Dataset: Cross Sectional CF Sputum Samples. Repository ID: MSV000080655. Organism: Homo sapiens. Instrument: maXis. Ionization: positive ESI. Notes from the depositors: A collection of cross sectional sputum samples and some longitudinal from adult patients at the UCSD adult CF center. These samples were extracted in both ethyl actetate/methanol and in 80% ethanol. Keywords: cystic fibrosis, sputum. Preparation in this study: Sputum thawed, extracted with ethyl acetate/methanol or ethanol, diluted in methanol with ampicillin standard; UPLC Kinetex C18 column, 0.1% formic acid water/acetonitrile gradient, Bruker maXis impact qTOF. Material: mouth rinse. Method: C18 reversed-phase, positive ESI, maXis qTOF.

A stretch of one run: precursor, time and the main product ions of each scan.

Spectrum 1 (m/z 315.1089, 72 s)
76.0551, 106
95.0498, 118
105.0009, 1000
149.0305, 198
150.0323, 147
256.2545, 70
267.8689, 128

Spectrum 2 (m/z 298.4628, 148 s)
83.0224, 116
93.0103, 169
97.0298, 116
107.0507, 130
109.9797, 148
110.0380, 1000
111.0410, 234
111.0584, 128
112.0539, 162
120.0494, 135
121.0099, 137
133.0710, 116
137.0501, 167
140.9650, 118
153.0576, 114
165.0338, 102
167.0244, 130
179.0669, 123
180.0509, 144
180.0714, 135
184.9491, 141
193.0695, 141
197.0804, 151
198.0686, 151
201.0570, 146
202.0873, 107
208.0516, 111
225.0499, 121
225.0755, 139
232.1194, 264
256.9678, 130
257.0965, 107
258.0826, 116
261.0633, 121
275.1146, 139
279.1357, 137

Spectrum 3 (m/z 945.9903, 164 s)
140.8730, 108
157.0661, 131
204.0707, 116
215.9516, 101
226.1070, 116
244.1078, 108
312.0700, 54
350.1017, 77
366.1264, 101
411.1910, 110
437.1666, 75
467.2534, 84
495.7618, 142
496.7671, 123
534.7610, 65
569.9799, 95
607.8450, 82
623.2178, 77
640.2580, 142
664.7660, 52
684.9575, 77
687.7438, 69
693.3124, 103
695.4496, 131
760.8499, 60
767.9177, 84
834.1702, 52
848.7130, 62
878.4406, 60
913.0176, 54
928.6641, 39
940.7354, 120
943.0964, 56
943.8414, 49
943.9943, 1000

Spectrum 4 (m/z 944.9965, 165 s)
119.1014, 491
138.0249, 554
226.0981, 321
244.1171, 536
283.1359, 241
323.1771, 411
349.1649, 411
354.1830, 482
357.1749, 679
366.1462, 268
367.1283, 402
468.2681, 482
476.4122, 241
496.7715, 625
597.3143, 232
602.5047, 411
608.6000, 223
642.5009, 366
675.2733, 321
677.1705, 339
694.3962, 205
754.8792, 607
763.3906, 518
798.7169, 286
828.7475, 330
843.0757, 313
886.0338, 402
943.2672, 313
944.9940, 1000

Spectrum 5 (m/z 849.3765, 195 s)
100.8952, 121
101.0376, 134
120.0537, 174
127.0529, 214
136.0466, 120
226.0957, 118
247.0966, 156
249.0966, 118
257.1066, 182
264.1185, 308
292.1136, 1000
293.1134, 200
358.1183, 115
375.1537, 115
377.2144, 113
393.1696, 156
394.1632, 171
403.1506, 329
404.1573, 112
420.1795, 848
421.1835, 262
477.2005, 128
523.2199, 131
540.2411, 197
541.2296, 158
555.2473, 125
556.2455, 144
558.2499, 326
567.2064, 121
583.2505, 329
584.2466, 187
666.2894, 190
684.2897, 168
685.2951, 145
807.9962, 165
849.3698, 494

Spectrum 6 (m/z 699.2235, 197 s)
115.0501, 87
129.0352, 101
155.0467, 123
160.0168, 1000
161.0176, 138
162.0209, 105
177.0824, 107
183.1231, 101
186.1109, 97
191.0603, 91
246.0935, 119
255.1259, 97
287.9633, 89
321.0042, 83
337.1414, 99
339.2216, 95
350.1039, 261
351.1039, 196
351.9304, 101
355.2387, 107
394.0709, 95
422.2043, 130
449.1940, 113
449.3456, 109
451.2355, 111
456.9289, 93
469.0512, 123
492.7828, 103
495.2306, 85
503.9886, 97
552.2836, 134
557.2796, 107
568.9835, 154
578.7171, 142
624.2950, 125
697.3663, 103

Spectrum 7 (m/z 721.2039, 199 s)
149.9763, 125
195.0888, 127
203.9883, 113
213.0371, 264
213.0659, 132
214.0509, 123
224.7786, 135
294.1079, 240
294.2555, 130
307.2039, 142
322.6519, 132
336.9882, 125
350.0943, 173
364.1898, 113
371.1311, 115
372.0879, 1000
373.0862, 512
374.0822, 243
380.1753, 125
393.1993, 168
396.3949, 154
411.0539, 115
415.2158, 188
477.3064, 127
485.9402, 118
499.0915, 115
520.1106, 137
541.1514, 135
541.6695, 149
582.2952, 127
587.2418, 123
587.2755, 118
590.1309, 120
591.0826, 120
656.3460, 161
681.9536, 118

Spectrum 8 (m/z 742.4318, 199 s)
89.0256, 75
126.0263, 72
127.0597, 74
129.0714, 61
134.0569, 68
183.1243, 90
203.9847, 76
211.1229, 72
212.1122, 69
216.1474, 102
226.0652, 84
270.0992, 62
291.8664, 68
294.1021, 67
310.2289, 66
312.1393, 140
320.0544, 70
334.1076, 69
338.1497, 68
340.1523, 64
381.1943, 89
394.0727, 1000
395.0742, 212
396.0752, 70
398.1146, 83
423.2927, 111
426.2395, 81
432.2673, 64
524.3072, 108
553.1624, 70
569.1828, 69
588.1237, 62
594.1169, 69
687.7385, 69
709.0778, 67
723.4262, 63

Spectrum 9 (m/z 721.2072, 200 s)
66.0279, 43
78.0699, 48
80.0949, 43
80.9104, 59
115.0587, 51
125.8454, 39
127.0552, 40
129.0737, 47
145.0261, 51
154.0555, 44
155.0517, 42
166.0598, 57
181.9976, 83
213.0420, 148
214.0474, 65
240.1018, 47
257.0253, 46
285.1131, 42
294.1051, 143
298.0875, 50
313.1350, 44
316.0900, 44
320.0504, 58
372.0896, 1000
373.0919, 293
374.0875, 112
392.2224, 49
394.0643, 61
413.1242, 41
444.2110, 44
460.2412, 56
533.1027, 47
545.0473, 42
608.2715, 42
638.8178, 44
716.3379, 43

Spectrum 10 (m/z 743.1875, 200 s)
157.0561, 69
160.0228, 86
211.1318, 70
226.0981, 70
233.1263, 70
244.1184, 76
261.1084, 83
268.8591, 86
283.1192, 73
310.2007, 69
320.3457, 76
327.2750, 70
337.0977, 72
350.1062, 121
362.1705, 79
372.0866, 123
394.0729, 1000
395.0717, 251
395.1215, 74
396.0793, 77
397.0721, 76
441.7174, 83
470.5595, 90
471.2239, 102
524.3002, 206
525.3087, 101
528.2942, 104
528.3340, 171
528.4038, 76
530.3351, 76
585.1626, 72
637.3882, 154
638.3858, 76
639.2852, 79
681.1026, 76
723.4236, 95

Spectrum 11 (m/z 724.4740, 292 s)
60.9461, 43
159.0383, 40
159.0735, 54
162.0362, 68
184.0500, 57
196.9120, 41
213.0428, 48
215.9049, 51
252.7847, 50
279.1758, 52
305.3044, 48
310.2602, 123
311.2595, 62
334.7476, 35
335.1842, 40
336.1676, 42
350.9281, 46
354.8905, 53
395.0426, 46
401.8879, 52
421.1921, 47
436.9547, 47
437.1335, 44
437.1867, 1000
437.2559, 76
438.1896, 384
438.3063, 62
439.1900, 36
441.1902, 65
469.0558, 39
496.7805, 35
519.0187, 44
548.1106, 45
551.5133, 39
558.7169, 39
626.2241, 44

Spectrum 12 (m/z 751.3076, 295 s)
184.0535, 211
189.1447, 101
235.8020, 110
241.7805, 91
250.1677, 122
261.1339, 91
290.8685, 105
308.8611, 91
337.0906, 383
337.2545, 192
338.1034, 105
339.2691, 77
363.2834, 81
374.0396, 100
382.7482, 115
389.1219, 91
396.9253, 101
400.9077, 91
419.9197, 108
427.7325, 79
431.1023, 98
436.6884, 107
437.1855, 1000
438.1945, 630
438.2590, 89
439.7430, 91
450.7372, 77
455.1628, 86
455.1967, 84
511.1319, 91
570.0555, 100
604.3112, 77
641.3522, 82
647.0638, 112
671.8369, 117
751.3055, 96

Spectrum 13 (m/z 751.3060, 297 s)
109.0744, 42
119.0536, 47
162.0234, 52
184.0499, 134
224.0071, 45
275.0750, 38
284.8611, 38
297.9980, 59
299.8851, 37
313.1770, 51
325.1634, 44
337.0923, 126
338.0983, 75
374.9860, 38
376.1726, 46
385.0775, 38
388.9062, 39
412.1668, 51
422.9601, 40
434.3568, 44
436.0489, 50
437.1852, 1000
438.1883, 215
439.1880, 100
446.9761, 45
450.7583, 38
473.0161, 48
517.1494, 41
561.1907, 38
566.0754, 42
581.1249, 50
605.5481, 42
606.5535, 48
615.1149, 45
666.9836, 47
689.0107, 42

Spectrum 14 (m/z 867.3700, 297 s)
140.8776, 77
168.0126, 78
184.0497, 73
205.0117, 119
206.7548, 96
240.2187, 116
253.1702, 114
293.0323, 70
337.0938, 94
353.2625, 70
357.6595, 80
371.9931, 104
380.1933, 101
426.9393, 103
437.1831, 280
437.2951, 70
439.2095, 77
453.1605, 1000
453.2333, 85
454.1622, 464
454.2216, 83
455.1600, 259
456.1715, 78
483.0038, 72
489.9799, 77
495.2835, 94
510.9431, 96
568.5186, 70
595.1539, 104
610.1552, 90
634.9343, 85
688.0665, 73
738.7930, 150
804.5191, 73
811.6537, 70
817.6592, 101

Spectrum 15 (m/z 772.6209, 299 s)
86.0583, 151
104.9663, 156
135.0831, 130
146.9599, 149
152.0408, 160
177.0002, 113
184.0493, 1000
185.0560, 149
194.9831, 165
211.0333, 149
217.0806, 116
229.1002, 149
278.9462, 109
285.1765, 120
319.1224, 132
325.1561, 132
328.0915, 116
339.2776, 130
353.0050, 130
353.0872, 130
355.2309, 116
359.2137, 130
373.8895, 116
378.8802, 116
401.8474, 191
409.0969, 113
469.1369, 130
482.3441, 144
519.3894, 153
524.0390, 127
615.8791, 127
654.9404, 111
665.1394, 109
718.1151, 109
726.5245, 130
737.4424, 109

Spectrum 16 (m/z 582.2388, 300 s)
79.0428, 133
125.9057, 123
167.0218, 163
192.8678, 99
199.1585, 179
209.0049, 125
229.9194, 107
247.0549, 104
251.0426, 88
253.0373, 128
259.9176, 160
267.0916, 136
286.8038, 141
293.1922, 152
318.9733, 160
324.1890, 99
335.8283, 149
340.1777, 147
355.0923, 117
356.2359, 125
365.1537, 131
369.8910, 115
388.7061, 104
412.9541, 117
421.8446, 139
437.1869, 1000
437.2701, 168
438.1861, 477
439.1884, 107
439.2085, 109
449.9439, 107
453.1612, 168
487.1237, 88
524.2712, 131
526.0935, 93
543.0208, 93

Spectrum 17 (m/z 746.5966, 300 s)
86.9882, 121
94.0327, 125
110.9347, 129
115.9304, 121
137.1026, 135
141.1373, 103
172.0074, 127
184.0513, 1000
185.0525, 257
194.9831, 94
205.0287, 148
259.1137, 94
289.9740, 123
312.7830, 99
329.9920, 109
331.1197, 101
336.2328, 111
337.0928, 154
340.9885, 119
343.1173, 96
361.2211, 101
395.3029, 96
401.2221, 105
409.1611, 105
434.8789, 103
437.1823, 571
438.1865, 177
448.7219, 144
452.7271, 111
470.8825, 105
476.1687, 109
568.9783, 101
587.1111, 99
605.5420, 269
606.5446, 218
719.6183, 101

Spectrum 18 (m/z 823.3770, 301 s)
124.9726, 24
141.0453, 26
147.0926, 22
157.0585, 24
184.0516, 110
185.0545, 23
194.9804, 24
212.2395, 24
246.1059, 22
291.0991, 25
303.1143, 29
305.9576, 23
313.0293, 23
359.0218, 25
366.7359, 23
366.9377, 23
389.8006, 23
409.1650, 167
410.1698, 44
427.2927, 35
431.3211, 35
433.9137, 24
435.1776, 26
435.4431, 25
437.1854, 1000
437.2688, 26
438.1873, 290
439.1959, 63
440.7024, 24
510.1481, 27
537.2229, 23
549.1811, 27
610.1406, 30
628.1851, 29
688.2805, 24
820.6008, 23

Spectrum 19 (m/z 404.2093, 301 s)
62.0818, 39
105.0336, 42
147.0865, 51
164.9061, 46
174.9914, 1000
175.9989, 43
176.0440, 48
179.0935, 50
192.9973, 91
194.0349, 57
199.0127, 35
204.0507, 33
227.0276, 44
231.0587, 79
249.0684, 40
264.9904, 37
274.9366, 39
275.0558, 115
275.1116, 61
280.9022, 39
280.9555, 33
283.0889, 39
286.3227, 45
287.1137, 63
288.9188, 47
301.1189, 39
314.1206, 57
319.1652, 35
331.1183, 558
331.1778, 63
331.9778, 39
332.1225, 151
333.1234, 40
334.0638, 28
387.1846, 98
402.2064, 33

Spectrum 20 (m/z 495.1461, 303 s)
106.9314, 110
129.0443, 111
135.0510, 44
140.8801, 55
162.0206, 58
164.9037, 81
177.0428, 81
183.0909, 51
184.0499, 106
222.0566, 58
246.1248, 90
246.8458, 108
266.1667, 65
270.0568, 80
282.9554, 81
297.1683, 80
303.0991, 92
304.1106, 92
312.8857, 76
326.8652, 81
353.0839, 57
365.1883, 69
371.9896, 102
392.0846, 88
408.2053, 69
409.1578, 57
437.1831, 1000
437.2447, 148
437.3870, 102
437.9692, 87
438.1941, 304
438.2647, 92
439.1894, 67
440.8571, 57
458.2219, 72
463.0988, 85

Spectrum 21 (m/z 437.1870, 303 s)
80.9122, 16
114.9371, 19
128.1604, 16
130.0333, 24
132.9770, 16
133.0573, 20
135.0510, 16
136.0518, 22
145.0093, 17
160.1611, 18
168.8617, 19
184.9032, 17
216.8641, 16
231.0848, 16
233.1324, 19
243.7849, 16
259.0778, 44
260.0846, 23
262.1857, 22
274.2746, 22
286.9826, 19
294.2010, 16
301.6817, 20
303.1072, 194
304.1065, 71
312.2913, 25
321.1218, 19
323.1935, 19
337.1926, 16
339.2107, 16
346.2883, 19
347.1174, 18
393.1876, 18
405.1424, 18
434.1914, 16
437.1870, 1000

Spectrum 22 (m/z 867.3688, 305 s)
437.1822, 32
438.1839, 23
453.1600, 1000
454.1634, 298
455.1609, 124
456.1635, 32

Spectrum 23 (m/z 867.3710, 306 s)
311.2400, 21
437.1816, 80
438.1901, 24
453.1602, 1000
453.2151, 58
454.1645, 210
455.1611, 121
456.1630, 45

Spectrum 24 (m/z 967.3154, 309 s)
173.0654, 67
230.9973, 87
279.7542, 62
301.1365, 74
315.1825, 88
328.7622, 91
328.9641, 87
343.1327, 64
360.8969, 84
366.1237, 82
381.0005, 70
416.2132, 78
436.9051, 95
437.0671, 87
437.1841, 1000
437.2733, 71
438.1911, 371
438.2816, 74
453.1595, 70
482.8298, 64
493.8165, 71
494.8596, 64
504.1899, 68
511.1056, 65
513.1279, 65
514.1121, 127
529.1127, 70
530.1283, 67
548.0875, 132
553.0974, 65
553.2516, 71
655.0637, 78
659.1608, 65
818.5019, 64
856.4857, 74
861.3854, 78

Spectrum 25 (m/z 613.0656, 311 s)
120.0473, 142
129.0194, 99
154.0530, 92
160.0152, 189
162.0235, 121
168.0127, 96
194.0654, 119
201.0599, 125
228.0123, 84
233.1566, 107
244.8725, 76
257.0380, 103
315.1681, 96
337.1816, 103
370.2202, 115
375.0671, 74
380.2129, 111
380.2517, 133
381.8971, 133
407.0172, 80
416.9717, 92
421.1674, 92
425.0931, 99
427.0341, 111
435.8831, 84
437.1886, 1000
438.1909, 135
465.9995, 142
469.0815, 82
471.1677, 94
495.1865, 84
537.0158, 103
552.3071, 76
553.0875, 119
610.4846, 115
611.3395, 80

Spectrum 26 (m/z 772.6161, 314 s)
47.9296, 56
73.8886, 55
139.0569, 69
140.0434, 50
184.0500, 1000
184.0955, 70
185.0500, 52
194.9809, 104
270.0009, 46
286.0770, 52
333.1886, 65
337.1046, 97
352.2845, 46
360.1413, 53
361.1115, 51
362.9309, 57
373.8511, 58
375.0244, 61
375.0667, 49
381.9939, 48
421.8201, 56
432.2215, 47
437.1868, 168
438.1901, 131
501.9062, 49
502.9712, 48
540.2172, 54
553.0637, 51
590.1207, 53
604.5332, 90
640.0436, 72
675.2571, 47
706.9243, 50
733.0925, 49
770.6163, 63
772.6088, 98

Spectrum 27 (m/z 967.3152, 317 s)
134.9748, 31
142.9147, 37
182.0271, 42
184.0472, 38
216.0832, 47
217.7904, 40
357.1375, 41
401.0674, 46
434.9210, 32
437.1862, 1000
438.1872, 235
438.2731, 44
438.3397, 31
439.1475, 33
439.1972, 120
439.2808, 36
493.1186, 39
493.3526, 48
512.1118, 51
513.1010, 48
514.1188, 69
515.1108, 35
528.1892, 36
547.1058, 31
548.1664, 29
550.0997, 39
551.1219, 89
551.2706, 36
551.4994, 32
553.1205, 31
554.1356, 36
558.0922, 34
569.0645, 30
570.7444, 32
851.3735, 30
912.2972, 42

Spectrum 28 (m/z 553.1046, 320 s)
116.8895, 73
118.0339, 226
119.0558, 102
135.0486, 119
136.0440, 90
152.0875, 79
163.0095, 130
170.9219, 88
177.0586, 113
182.9267, 107
187.9653, 75
219.0567, 84
229.0823, 82
244.0052, 96
263.9268, 75
289.0203, 103
290.9873, 88
303.1052, 303
337.0866, 111
347.3433, 105
348.2145, 79
354.0931, 111
357.2236, 88
363.9090, 90
380.0462, 88
380.7713, 77
401.1866, 92
405.1783, 123
418.2716, 98
434.8336, 98
437.1859, 1000
438.1856, 450
438.2478, 90
439.1931, 182
471.1694, 73
486.2995, 79

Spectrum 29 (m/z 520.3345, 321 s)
86.0578, 123
103.0681, 98
119.0558, 131
120.9335, 77
133.0366, 104
133.0733, 92
172.0259, 138
176.9951, 65
178.8223, 69
182.9322, 92
184.0519, 1000
185.0465, 111
201.0487, 111
268.1033, 98
293.0870, 104
303.0403, 119
313.1667, 50
314.9635, 90
323.1414, 81
337.0648, 88
338.2631, 115
339.2730, 94
351.0286, 79
355.0291, 161
407.0936, 165
408.1049, 65
433.2516, 81
435.0701, 90
437.1854, 190
438.1939, 94
451.9074, 73
463.1544, 50
463.1843, 102
499.1493, 65
517.3126, 56
520.3373, 115

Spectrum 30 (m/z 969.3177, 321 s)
147.9427, 102
151.9797, 98
238.9295, 90
257.2708, 92
260.8033, 85
312.1157, 117
357.9869, 89
365.0895, 87
370.1131, 104
414.8392, 85
437.1836, 1000
437.2607, 100
437.8195, 87
438.1875, 396
439.1901, 121
449.0425, 81
454.1584, 90
466.9613, 107
480.8658, 90
492.0331, 111
513.1072, 111
514.1118, 81
516.1061, 81
521.8394, 107
542.1694, 94
553.2232, 122
555.1467, 85
557.2423, 83
558.1813, 83
565.0122, 85
595.9451, 98
627.0550, 102
678.2314, 85
831.0784, 92
856.4910, 104
893.4874, 87
